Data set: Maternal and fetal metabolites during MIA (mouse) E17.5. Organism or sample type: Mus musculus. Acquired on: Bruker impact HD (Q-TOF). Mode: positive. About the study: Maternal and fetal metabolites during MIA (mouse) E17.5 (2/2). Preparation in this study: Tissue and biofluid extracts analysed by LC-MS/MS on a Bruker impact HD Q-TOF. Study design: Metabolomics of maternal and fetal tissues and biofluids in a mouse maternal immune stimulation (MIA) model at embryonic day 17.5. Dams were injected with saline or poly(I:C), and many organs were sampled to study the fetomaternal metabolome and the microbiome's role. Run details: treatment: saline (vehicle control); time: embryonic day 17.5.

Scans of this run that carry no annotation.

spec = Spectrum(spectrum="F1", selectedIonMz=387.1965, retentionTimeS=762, ions={98.9884: 9, 135.1093: 7, 188.9880: 6, 283.2440: 10, 284.3311: 9, 299.2500: 5, 310.1448: 6, 319.3227: 8, 339.3460: 7, 385.1804: 7, 385.2583: 35, 387.2022: 100})

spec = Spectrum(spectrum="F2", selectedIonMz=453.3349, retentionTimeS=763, ions={90.9800: 5, 180.8754: 5, 186.9908: 5, 187.0371: 50, 284.8133: 5, 289.1211: 9, 315.1770: 5, 340.1542: 5, 342.9642: 5, 389.7455: 6, 395.7549: 5, 410.7861: 5, 411.2375: 5, 453.3383: 100})

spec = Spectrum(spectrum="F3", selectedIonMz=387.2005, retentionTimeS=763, ions={80.9487: 9, 85.1043: 8, 123.1160: 8, 140.9556: 8, 178.8775: 11, 213.2112: 9, 260.1042: 8, 324.1497: 13, 342.2008: 9, 347.7756: 10, 369.1623: 9, 373.2313: 9, 385.2571: 44, 387.1998: 100})

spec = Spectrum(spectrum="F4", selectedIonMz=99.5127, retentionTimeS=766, ions={78.9979: 71, 93.0032: 65, 97.0041: 86, 98.0052: 100})

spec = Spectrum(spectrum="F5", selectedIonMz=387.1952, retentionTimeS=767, ions={113.0983: 9, 131.0047: 9, 169.0651: 7, 260.0056: 7, 292.7964: 7, 312.7666: 7, 339.3385: 10, 341.1898: 17, 346.7859: 7, 348.2959: 6, 354.2342: 10, 385.2504: 23, 385.2998: 10, 387.1996: 100})

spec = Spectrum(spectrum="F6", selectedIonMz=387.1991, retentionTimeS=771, ions={82.9466: 7, 107.0840: 8, 119.9725: 7, 135.1189: 8, 163.0840: 10, 213.1140: 8, 216.9178: 11, 243.2994: 9, 329.0833: 8, 369.2009: 9, 370.9901: 8, 385.2591: 20, 385.3459: 44, 387.1992: 100})

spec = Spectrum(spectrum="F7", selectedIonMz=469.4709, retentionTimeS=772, ions={85.1078: 8, 190.9035: 11, 195.1805: 6, 216.9201: 7, 226.2477: 12, 244.2640: 100, 245.2230: 8, 245.2652: 17, 299.0421: 7, 306.8134: 10, 406.6714: 11, 420.2603: 9, 466.4035: 9, 469.4707: 93})

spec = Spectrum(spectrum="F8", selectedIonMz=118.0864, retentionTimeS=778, ions={112.9561: 3, 118.0878: 100})

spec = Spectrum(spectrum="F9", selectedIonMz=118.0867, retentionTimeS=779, ions={92.8886: 5, 94.9297: 4, 118.0884: 100})

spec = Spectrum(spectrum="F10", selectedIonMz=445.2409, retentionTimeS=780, ions={86.0975: 15, 89.0588: 10, 90.9781: 10, 148.9228: 10, 149.0224: 11, 149.9451: 11, 171.0155: 16, 285.2302: 10, 306.2855: 13, 325.3039: 10, 399.2307: 32, 443.2930: 25, 443.3489: 36, 445.2350: 100})

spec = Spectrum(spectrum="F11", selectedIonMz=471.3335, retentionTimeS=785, ions={104.9911: 8, 115.9675: 11, 137.0927: 11, 170.0627: 8, 184.8878: 7, 190.8970: 7, 245.1540: 9, 252.0544: 8, 264.0301: 8, 294.7818: 8, 331.1417: 10, 384.1386: 8, 424.7365: 10, 471.3326: 100})

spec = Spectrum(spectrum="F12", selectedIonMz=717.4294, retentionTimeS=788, ions={151.1150: 8, 160.1085: 7, 193.1584: 7, 200.1369: 7, 282.2799: 7, 302.2162: 6, 306.2797: 56, 307.2782: 10, 441.2139: 18, 497.2773: 89, 498.2794: 15, 498.3112: 7, 578.5008: 7, 717.4227: 100})

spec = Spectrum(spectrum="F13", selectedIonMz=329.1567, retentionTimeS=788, ions={83.0852: 12, 90.9753: 17, 149.0668: 12, 165.0948: 11, 230.8933: 13, 235.8881: 19, 252.9156: 12, 262.8714: 9, 262.8910: 10, 263.8852: 28, 267.1546: 9, 281.8984: 24, 327.2536: 11, 329.1616: 100})

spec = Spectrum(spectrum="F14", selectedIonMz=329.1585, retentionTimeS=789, ions={90.9772: 9, 115.9648: 8, 135.1194: 9, 162.9011: 7, 230.8853: 14, 232.8629: 14, 245.8878: 9, 263.8964: 17, 265.8856: 8, 281.8392: 7, 281.8951: 17, 284.8067: 8, 307.1974: 10, 329.1564: 100})

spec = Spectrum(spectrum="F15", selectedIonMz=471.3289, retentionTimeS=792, ions={153.0043: 7, 206.1148: 7, 275.0559: 8, 284.8165: 13, 296.0616: 7, 300.2708: 7, 305.0934: 7, 306.1326: 8, 306.8135: 8, 415.9398: 13, 419.7513: 9, 422.7431: 8, 468.3040: 8, 471.3280: 100})

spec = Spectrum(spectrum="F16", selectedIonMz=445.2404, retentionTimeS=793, ions={80.9441: 6, 127.0182: 5, 179.0863: 5, 184.8948: 7, 191.1056: 5, 230.9368: 5, 259.0349: 5, 315.2243: 5, 341.1536: 5, 353.2148: 5, 422.2785: 5, 440.9089: 6, 443.3309: 31, 445.2434: 100})

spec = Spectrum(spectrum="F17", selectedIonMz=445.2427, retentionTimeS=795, ions={107.9653: 8, 123.9011: 9, 172.9634: 8, 184.0679: 14, 188.9736: 10, 217.0278: 11, 257.0305: 10, 309.8272: 8, 335.7461: 10, 399.2396: 10, 424.0381: 8, 429.1783: 8, 443.3145: 41, 445.2390: 100})

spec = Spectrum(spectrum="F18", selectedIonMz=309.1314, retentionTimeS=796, ions={80.9452: 10, 82.9434: 10, 109.1009: 11, 116.0439: 9, 140.9583: 9, 172.9722: 9, 240.0721: 17, 270.2621: 8, 278.0304: 12, 289.2105: 8, 307.0770: 13, 307.1832: 15, 307.2259: 12, 309.1319: 100})

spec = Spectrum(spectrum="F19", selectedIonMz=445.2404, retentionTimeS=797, ions={107.9636: 4, 132.9890: 5, 140.0724: 5, 182.0515: 6, 228.1356: 6, 244.8342: 4, 277.1000: 6, 325.0242: 5, 399.2337: 9, 401.7274: 5, 424.7837: 7, 443.2984: 8, 443.3329: 25, 445.2415: 100})

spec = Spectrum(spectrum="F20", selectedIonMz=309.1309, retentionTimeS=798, ions={80.9486: 29, 82.9443: 10, 125.1291: 7, 140.8998: 10, 140.9302: 13, 152.1106: 12, 158.9740: 11, 174.9911: 10, 179.1729: 11, 193.1141: 6, 204.2102: 17, 252.8967: 9, 307.0938: 9, 309.1315: 100})

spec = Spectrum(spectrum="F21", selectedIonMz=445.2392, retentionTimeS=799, ions={107.9669: 6, 174.9843: 12, 190.8992: 7, 223.9675: 6, 228.1214: 9, 243.1562: 6, 265.0347: 9, 281.1205: 6, 325.1447: 9, 330.9536: 8, 429.0444: 6, 433.2912: 7, 443.3369: 69, 445.2395: 100})

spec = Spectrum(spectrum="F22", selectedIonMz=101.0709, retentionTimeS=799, ions={98.0053: 10, 101.0713: 100})

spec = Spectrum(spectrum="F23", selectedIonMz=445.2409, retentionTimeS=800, ions={101.0644: 9, 105.0745: 8, 135.0035: 13, 184.8878: 8, 190.9106: 7, 192.9983: 8, 315.1260: 12, 339.3512: 9, 357.9881: 8, 375.2603: 7, 399.2404: 14, 422.2705: 13, 443.3238: 48, 445.2392: 100})

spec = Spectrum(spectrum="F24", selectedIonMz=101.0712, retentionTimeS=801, ions={100.4976: 11, 100.5098: 18, 100.5422: 8, 101.0712: 100})

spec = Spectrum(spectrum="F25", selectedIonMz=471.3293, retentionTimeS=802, ions={80.9499: 10, 138.9086: 8, 160.9121: 7, 190.9036: 20, 231.0993: 8, 254.2543: 6, 302.8007: 7, 304.0225: 7, 307.0972: 10, 422.7024: 6, 426.3591: 7, 449.8683: 7, 469.4742: 6, 471.3267: 100})

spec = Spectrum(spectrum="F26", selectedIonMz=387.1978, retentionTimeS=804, ions={80.9476: 19, 137.8179: 8, 173.0795: 6, 177.1144: 5, 190.9204: 8, 285.1247: 6, 292.7933: 6, 299.1403: 6, 306.9623: 6, 325.8794: 6, 341.1961: 13, 385.0106: 6, 385.2582: 29, 387.2007: 100})

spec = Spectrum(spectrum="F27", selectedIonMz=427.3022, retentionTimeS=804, ions={131.0417: 4, 149.0942: 6, 198.0358: 6, 229.1608: 6, 259.1179: 5, 261.1029: 5, 264.9653: 4, 281.2283: 5, 295.0911: 4, 362.9590: 5, 371.0871: 6, 424.4565: 5, 425.2966: 6, 427.2990: 100})

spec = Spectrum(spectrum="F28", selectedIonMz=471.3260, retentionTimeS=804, ions={81.0662: 5, 174.9368: 4, 175.0703: 4, 190.8994: 9, 190.9662: 4, 245.0016: 4, 248.8101: 4, 303.3130: 5, 305.8753: 5, 352.8890: 5, 391.0371: 5, 449.8053: 9, 451.0108: 6, 471.3297: 100})

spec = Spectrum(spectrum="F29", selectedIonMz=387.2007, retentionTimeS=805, ions={80.9483: 8, 81.0706: 13, 111.1149: 13, 171.0739: 8, 184.8899: 9, 341.1881: 36, 342.2026: 18, 342.7691: 11, 344.7241: 11, 357.3140: 15, 385.0885: 9, 385.2532: 72, 385.2942: 18, 387.1964: 100})

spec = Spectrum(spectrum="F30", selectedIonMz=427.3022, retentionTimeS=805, ions={90.9506: 8, 97.1074: 7, 126.1356: 8, 147.0789: 11, 161.1339: 9, 162.8998: 10, 165.0896: 12, 191.0330: 8, 258.0717: 8, 278.8498: 9, 386.7662: 9, 425.2086: 7, 425.2883: 17, 427.3019: 100})

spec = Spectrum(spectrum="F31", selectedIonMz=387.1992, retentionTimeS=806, ions={80.9484: 12, 81.0734: 7, 83.0861: 5, 110.0684: 5, 138.9059: 5, 182.8937: 5, 245.2101: 6, 288.1260: 5, 308.1094: 6, 327.0081: 7, 341.1813: 12, 385.2031: 6, 385.2527: 19, 387.1994: 100})

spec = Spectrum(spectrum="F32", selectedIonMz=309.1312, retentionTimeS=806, ions={140.9061: 9, 148.9555: 9, 152.8799: 10, 156.1067: 6, 157.1605: 9, 202.8975: 9, 217.0494: 8, 232.9675: 8, 249.0648: 9, 264.1325: 10, 291.1983: 6, 306.9612: 10, 307.2008: 12, 309.1324: 100})

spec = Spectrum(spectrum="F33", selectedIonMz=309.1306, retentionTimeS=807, ions={80.9460: 17, 81.0699: 9, 82.9487: 15, 122.9828: 8, 140.9017: 8, 142.9018: 10, 261.9017: 13, 286.9672: 9, 290.2150: 9, 307.0278: 8, 307.1137: 10, 309.1288: 100})

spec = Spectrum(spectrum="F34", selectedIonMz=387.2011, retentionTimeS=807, ions={80.9503: 5, 82.9400: 5, 127.1180: 6, 142.1234: 5, 216.9123: 5, 223.1357: 6, 240.9803: 6, 270.1110: 5, 302.8047: 5, 340.9364: 5, 342.1973: 10, 385.2546: 38, 385.2875: 22, 387.1967: 100})

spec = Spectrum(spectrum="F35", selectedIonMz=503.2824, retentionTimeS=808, ions={135.0054: 5, 151.0433: 7, 217.0149: 6, 241.7631: 7, 315.9158: 7, 332.9947: 6, 342.8761: 5, 399.2333: 8, 403.9762: 6, 453.7780: 9, 457.2727: 13, 501.3503: 11, 501.3903: 6, 503.2786: 100})

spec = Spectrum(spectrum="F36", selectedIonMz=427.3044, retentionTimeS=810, ions={112.0366: 8, 140.9040: 9, 164.9071: 10, 165.0911: 11, 196.8660: 10, 219.9942: 9, 367.3314: 9, 385.2331: 9, 402.3496: 10, 408.0572: 9, 425.2841: 13, 425.3328: 11, 425.4501: 10, 427.3007: 100})

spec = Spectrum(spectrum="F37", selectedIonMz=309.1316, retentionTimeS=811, ions={80.9482: 18, 82.9491: 14, 138.9106: 12, 164.1109: 10, 171.0471: 10, 182.8942: 12, 184.8872: 11, 232.9792: 13, 269.0939: 13, 270.2812: 11, 280.8880: 12, 283.9722: 11, 291.2606: 12, 309.1309: 100})

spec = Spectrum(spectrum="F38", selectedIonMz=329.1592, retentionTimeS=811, ions={98.9838: 66, 117.9589: 51, 135.0040: 55, 162.9057: 53, 227.0136: 51, 230.8890: 55, 262.9105: 70, 264.8922: 53, 265.9026: 49, 267.0948: 60, 281.8966: 70, 284.8059: 100, 327.1871: 100, 327.2522: 66})

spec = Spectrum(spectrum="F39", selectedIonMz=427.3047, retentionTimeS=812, ions={184.8969: 9, 190.1239: 11, 190.8983: 13, 205.0440: 9, 219.1400: 10, 243.0535: 11, 276.1199: 10, 284.2936: 9, 370.9028: 10, 381.2563: 9, 407.0493: 11, 424.4668: 9, 425.2864: 18, 427.3024: 100})

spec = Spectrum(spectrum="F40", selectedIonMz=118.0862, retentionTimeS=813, ions={116.9701: 10, 117.9636: 13, 117.9809: 6, 118.0866: 100, 118.1153: 6})

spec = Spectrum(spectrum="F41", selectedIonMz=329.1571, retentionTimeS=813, ions={149.0615: 8, 161.0184: 12, 191.1080: 7, 240.8851: 11, 263.8872: 25, 265.1941: 8, 282.9027: 9, 283.1476: 13, 284.1560: 9, 286.9007: 9, 303.9366: 9, 305.9493: 8, 327.2599: 8, 329.1576: 100})

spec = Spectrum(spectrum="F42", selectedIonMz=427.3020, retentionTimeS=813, ions={80.9500: 7, 82.9455: 7, 90.9766: 21, 101.0732: 8, 133.9718: 6, 163.1140: 6, 166.0916: 9, 214.2127: 6, 228.0922: 7, 289.2191: 7, 303.2304: 8, 396.1771: 6, 424.4524: 6, 427.3037: 100})

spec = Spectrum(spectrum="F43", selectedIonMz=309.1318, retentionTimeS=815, ions={80.9486: 24, 82.9458: 20, 107.9651: 9, 109.0651: 5, 138.9110: 7, 141.0921: 9, 209.0798: 7, 240.1155: 7, 249.2549: 7, 268.3051: 6, 271.0878: 9, 307.1601: 10, 309.1300: 100})

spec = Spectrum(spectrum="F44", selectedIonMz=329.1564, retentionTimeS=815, ions={90.9774: 19, 98.9565: 9, 158.9580: 7, 162.9098: 7, 245.8837: 8, 246.8787: 7, 263.8889: 31, 264.8920: 7, 270.7691: 10, 281.8934: 16, 286.9865: 14, 305.6893: 7, 327.1172: 9, 329.1602: 100})

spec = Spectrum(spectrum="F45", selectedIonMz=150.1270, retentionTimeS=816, ions={135.1027: 11, 150.1269: 100})

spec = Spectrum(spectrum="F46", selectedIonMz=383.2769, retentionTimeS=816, ions={181.0807: 6, 190.8997: 5, 211.9776: 5, 216.9121: 5, 220.0562: 5, 247.0906: 6, 256.8296: 8, 325.0279: 7, 328.1408: 5, 338.3402: 8, 345.7074: 10, 372.1282: 5, 381.3371: 8, 383.2782: 100})

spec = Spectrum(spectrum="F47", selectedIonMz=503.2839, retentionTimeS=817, ions={97.1048: 6, 235.9745: 4, 237.2162: 5, 299.0987: 5, 387.1704: 5, 442.9994: 5, 454.0109: 4, 454.9857: 4, 457.2862: 12, 464.9939: 5, 501.2930: 5, 501.3295: 7, 501.3585: 6, 503.2801: 100})

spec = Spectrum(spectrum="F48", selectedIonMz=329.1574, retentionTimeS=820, ions={80.9479: 12, 115.9647: 15, 132.9825: 12, 151.0094: 12, 158.9641: 16, 234.8521: 11, 235.8940: 23, 263.8991: 17, 269.1409: 11, 283.1911: 14, 286.9817: 9, 327.1189: 13, 327.3830: 10, 329.1564: 100})

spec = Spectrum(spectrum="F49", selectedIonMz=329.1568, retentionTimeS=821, ions={158.9666: 9, 175.0410: 9, 222.9171: 7, 230.8879: 9, 235.8916: 11, 242.8717: 7, 245.8817: 16, 256.9044: 10, 262.8966: 7, 263.8898: 15, 282.8925: 8, 283.1548: 9, 286.8142: 12, 329.1559: 100})

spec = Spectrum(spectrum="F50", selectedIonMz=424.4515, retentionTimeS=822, ions={80.9518: 3, 90.9789: 2, 187.0982: 2, 195.1237: 2, 200.1987: 3, 201.2010: 3, 228.2310: 3, 246.9590: 2, 256.2635: 3, 281.1384: 2, 333.1983: 2, 340.3615: 2, 390.6598: 2, 424.4514: 100})

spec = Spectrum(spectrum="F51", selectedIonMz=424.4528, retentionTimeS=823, ions={113.1348: 1, 150.0572: 2, 170.1922: 2, 172.1335: 1, 172.1755: 1, 175.0050: 2, 200.1983: 4, 221.0221: 1, 256.2637: 3, 257.2667: 1, 378.3422: 1, 382.9980: 2, 422.2355: 2, 424.4510: 100})

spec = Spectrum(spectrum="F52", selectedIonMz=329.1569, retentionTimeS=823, ions={117.9613: 12, 151.1491: 10, 161.0198: 10, 190.8936: 10, 203.8994: 11, 234.9110: 9, 259.1368: 9, 281.9014: 17, 283.1435: 9, 285.8066: 13, 287.8970: 11, 323.0705: 11, 327.2133: 10, 329.1593: 100})

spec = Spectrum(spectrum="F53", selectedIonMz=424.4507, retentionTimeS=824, ions={79.8849: 2, 105.0726: 2, 125.1309: 2, 135.0038: 2, 144.1397: 2, 159.0646: 2, 162.9959: 2, 172.1652: 3, 200.1966: 4, 223.9542: 2, 243.2454: 2, 256.2655: 4, 274.9342: 2, 424.4509: 100})

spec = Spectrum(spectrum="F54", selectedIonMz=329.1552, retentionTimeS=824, ions={133.0998: 9, 158.9654: 18, 211.0994: 9, 240.2691: 11, 251.9051: 11, 262.8962: 15, 263.8829: 27, 270.9893: 20, 283.1476: 18, 285.8262: 16, 308.8445: 13, 327.2212: 9, 327.2886: 10, 329.1557: 100})

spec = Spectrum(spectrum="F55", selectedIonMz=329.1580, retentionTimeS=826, ions={90.9755: 8, 91.0523: 7, 135.0036: 6, 149.0584: 8, 182.8394: 7, 190.8998: 5, 229.1099: 6, 247.8781: 6, 248.9665: 5, 261.8925: 5, 280.9146: 9, 281.8926: 8, 327.2166: 6, 329.1572: 100})

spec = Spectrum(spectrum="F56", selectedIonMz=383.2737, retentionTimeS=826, ions={80.9495: 20, 110.0278: 10, 127.1505: 8, 147.0483: 10, 180.9864: 8, 190.8959: 9, 205.0289: 9, 216.9189: 11, 250.9569: 10, 314.9687: 11, 325.2132: 8, 327.2006: 10, 339.1538: 9, 383.2789: 100})

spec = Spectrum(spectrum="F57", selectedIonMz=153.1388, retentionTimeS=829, ions={135.9248: 19, 153.1370: 100})

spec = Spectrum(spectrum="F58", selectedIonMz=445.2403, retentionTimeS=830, ions={82.9464: 8, 149.0400: 6, 173.0599: 6, 205.0138: 9, 248.0698: 6, 270.8329: 7, 325.2574: 7, 341.1919: 9, 345.2347: 7, 399.2308: 17, 443.2418: 8, 443.2961: 13, 443.3268: 12, 445.2422: 100})

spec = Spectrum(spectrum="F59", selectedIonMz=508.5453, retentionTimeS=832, ions={80.9485: 4, 209.1235: 3, 254.2456: 5, 256.2657: 6, 284.3046: 3, 285.2931: 3, 299.0976: 3, 354.1810: 2, 465.3844: 4, 504.3647: 3, 506.2911: 3, 506.3425: 7, 506.5308: 35, 508.5462: 100})

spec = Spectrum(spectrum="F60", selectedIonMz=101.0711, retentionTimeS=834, ions={98.0074: 7, 101.0710: 100})

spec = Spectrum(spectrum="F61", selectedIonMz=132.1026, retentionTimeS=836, ions={86.0988: 100, 88.0055: 13, 88.9972: 13, 97.0084: 24, 100.0131: 9, 100.0346: 15, 107.0139: 11, 109.0232: 14, 115.9620: 10, 120.0057: 5, 121.0129: 11, 121.9675: 10, 132.1010: 96})

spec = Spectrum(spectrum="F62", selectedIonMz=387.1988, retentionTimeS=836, ions={124.0883: 4, 216.1488: 5, 216.9189: 4, 218.9157: 4, 230.9271: 6, 230.9813: 6, 231.1440: 5, 271.1151: 5, 283.1630: 5, 339.3412: 4, 341.1920: 11, 385.2578: 27, 385.3685: 5, 387.1994: 100})

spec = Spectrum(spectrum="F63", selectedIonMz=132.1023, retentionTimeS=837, ions={86.0953: 60, 90.9750: 8, 109.0178: 13, 109.9199: 7, 111.0231: 11, 112.0214: 21, 115.9659: 8, 116.9721: 11, 121.9655: 31, 130.1622: 6, 132.1040: 100})

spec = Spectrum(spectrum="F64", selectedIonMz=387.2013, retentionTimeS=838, ions={80.9523: 9, 162.0459: 7, 198.9932: 5, 216.9130: 6, 220.8437: 8, 228.8737: 6, 239.2326: 7, 340.9304: 10, 341.1900: 18, 342.9629: 6, 385.1122: 8, 385.1724: 10, 385.2594: 53, 387.2015: 100})

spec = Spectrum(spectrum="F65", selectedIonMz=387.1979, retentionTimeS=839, ions={80.9467: 9, 119.9567: 5, 151.1428: 5, 162.9961: 4, 175.0363: 5, 216.9243: 4, 218.9191: 8, 224.2254: 5, 279.9913: 4, 286.9528: 5, 327.2141: 5, 341.1961: 6, 385.2545: 20, 387.2002: 100})

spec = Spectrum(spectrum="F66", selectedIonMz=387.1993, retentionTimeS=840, ions={80.9494: 7, 162.9054: 5, 167.0687: 9, 171.0295: 5, 217.0966: 5, 218.9261: 6, 284.1588: 4, 329.1584: 5, 338.9092: 4, 341.1927: 13, 385.1887: 6, 385.2193: 5, 385.2553: 35, 387.1999: 100})

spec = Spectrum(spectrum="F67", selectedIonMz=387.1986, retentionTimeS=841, ions={82.9463: 14, 169.8972: 6, 216.9182: 13, 230.9763: 7, 272.1101: 6, 283.1489: 9, 302.8309: 6, 341.1988: 11, 354.8580: 6, 385.0704: 6, 385.2197: 10, 385.2520: 38, 385.2982: 17, 387.1984: 100})

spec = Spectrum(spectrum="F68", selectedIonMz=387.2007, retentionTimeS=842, ions={138.9057: 5, 216.9081: 9, 218.9247: 8, 221.1343: 5, 237.1135: 6, 339.3509: 8, 341.1931: 12, 343.1392: 5, 385.1135: 6, 385.1912: 11, 385.2155: 11, 385.2509: 51, 385.2879: 12, 387.1996: 100})

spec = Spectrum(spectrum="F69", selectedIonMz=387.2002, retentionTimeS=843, ions={80.9493: 5, 90.9806: 4, 137.0587: 4, 163.1130: 4, 216.9174: 3, 269.1281: 4, 294.9102: 3, 329.1999: 4, 341.1890: 7, 351.0079: 5, 385.1700: 3, 385.2572: 37, 385.6837: 4, 387.2000: 100})

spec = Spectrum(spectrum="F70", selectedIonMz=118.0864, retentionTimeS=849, ions={76.9327: 6, 118.0865: 100})

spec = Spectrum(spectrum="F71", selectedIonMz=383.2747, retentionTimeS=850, ions={87.0449: 10, 120.9891: 9, 148.9773: 14, 169.0206: 6, 183.1247: 9, 190.8967: 7, 205.2003: 8, 216.9272: 16, 246.9731: 7, 301.2626: 8, 324.9359: 6, 381.0007: 7, 381.3405: 8, 383.2774: 100})

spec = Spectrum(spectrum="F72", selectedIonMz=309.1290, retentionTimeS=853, ions={80.9480: 14, 82.9460: 16, 90.9736: 8, 138.9051: 10, 172.9764: 6, 240.9706: 8, 242.8383: 9, 261.9725: 7, 268.3034: 8, 269.2638: 8, 288.8655: 8, 290.2597: 9, 307.1664: 8, 309.1288: 100})

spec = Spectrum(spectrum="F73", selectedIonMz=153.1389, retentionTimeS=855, ions={113.0575: 7, 153.1394: 100})

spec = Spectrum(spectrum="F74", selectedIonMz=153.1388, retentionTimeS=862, ions={134.0649: 4, 153.1395: 100})

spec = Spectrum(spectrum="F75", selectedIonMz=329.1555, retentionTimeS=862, ions={90.9782: 11, 134.9995: 7, 158.9648: 23, 162.9146: 11, 173.0246: 8, 184.8934: 6, 190.8978: 6, 200.8612: 7, 214.0254: 6, 218.0559: 6, 224.8751: 6, 282.9025: 6, 289.1151: 6, 329.1563: 100})

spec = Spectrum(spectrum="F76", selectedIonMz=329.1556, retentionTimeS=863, ions={90.9618: 11, 90.9767: 30, 158.9650: 54, 185.0129: 9, 221.1158: 13, 237.1307: 14, 262.8948: 12, 281.8996: 14, 282.8977: 10, 283.1124: 9, 283.1430: 20, 286.9904: 12, 327.1919: 15, 329.1572: 100})

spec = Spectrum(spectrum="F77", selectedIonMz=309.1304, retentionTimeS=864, ions={80.9472: 7, 82.9466: 11, 89.0579: 9, 90.9796: 7, 100.1126: 6, 132.9922: 11, 158.9413: 10, 172.9945: 8, 192.9425: 7, 240.8788: 9, 243.9385: 11, 264.9023: 7, 268.3097: 8, 309.1317: 100})

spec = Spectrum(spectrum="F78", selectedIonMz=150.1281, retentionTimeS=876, ions={80.9473: 2, 82.9441: 2, 125.0367: 3, 136.1062: 1, 150.1275: 100})

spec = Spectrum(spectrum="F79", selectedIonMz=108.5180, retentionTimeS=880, ions={86.9932: 16, 97.0085: 35, 98.0006: 14, 98.0157: 100, 100.0126: 20, 106.0164: 53})

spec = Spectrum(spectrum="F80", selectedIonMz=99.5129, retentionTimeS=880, ions={79.0037: 12, 88.0039: 44, 89.0034: 16, 96.8719: 7, 97.0103: 100, 98.0073: 29})

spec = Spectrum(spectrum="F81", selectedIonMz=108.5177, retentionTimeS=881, ions={87.0047: 26, 88.0040: 13, 89.0082: 7, 95.9718: 7, 96.0101: 60, 96.9673: 7, 97.0086: 30, 97.0903: 5, 97.8996: 7, 98.0139: 100, 98.0979: 7, 100.0127: 16, 105.0393: 9, 106.0141: 20})

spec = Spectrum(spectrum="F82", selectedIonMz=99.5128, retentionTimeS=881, ions={87.0054: 7, 88.0047: 52, 89.0051: 5, 96.0109: 6, 97.0106: 100, 98.0080: 28})

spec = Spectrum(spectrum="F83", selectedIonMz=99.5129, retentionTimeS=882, ions={78.9991: 5, 87.0051: 14, 88.0059: 32, 89.0000: 4, 90.9495: 6, 96.0105: 15, 97.0100: 100, 98.0087: 6})

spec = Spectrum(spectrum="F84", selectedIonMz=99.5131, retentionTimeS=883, ions={87.0038: 20, 87.0924: 4, 88.0039: 30, 88.0227: 12, 89.0066: 5, 96.0105: 39, 97.0102: 100, 97.1272: 4, 98.0092: 19})

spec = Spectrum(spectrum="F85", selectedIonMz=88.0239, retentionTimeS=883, ions={86.0047: 52, 86.5117: 100})

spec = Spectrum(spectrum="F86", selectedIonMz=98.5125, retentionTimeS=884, ions={74.9371: 7, 77.9994: 8, 87.0047: 100, 90.9481: 6, 95.0111: 4, 96.0102: 51, 97.0101: 36})

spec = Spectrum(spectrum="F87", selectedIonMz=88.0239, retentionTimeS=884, ions={74.9392: 35, 76.9990: 51, 77.9971: 54, 85.0054: 61, 86.0078: 100, 88.0257: 63})

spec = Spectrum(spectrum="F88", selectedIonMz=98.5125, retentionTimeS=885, ions={74.9380: 5, 78.0010: 15, 79.0192: 5, 79.9981: 6, 86.0928: 4, 87.0045: 58, 88.0045: 10, 88.0221: 6, 95.0132: 9, 96.0095: 100, 97.0101: 31})

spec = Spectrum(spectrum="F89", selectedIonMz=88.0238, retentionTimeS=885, ions={76.5183: 100, 77.0010: 97})

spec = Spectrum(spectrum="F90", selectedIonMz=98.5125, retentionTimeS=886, ions={74.9961: 4, 78.0011: 7, 86.0082: 13, 87.0043: 87, 88.0043: 11, 96.0110: 100})

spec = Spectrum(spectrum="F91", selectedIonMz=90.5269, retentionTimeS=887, ions={77.9995: 9, 82.9841: 4, 87.0046: 100, 88.0064: 13, 88.0239: 19})
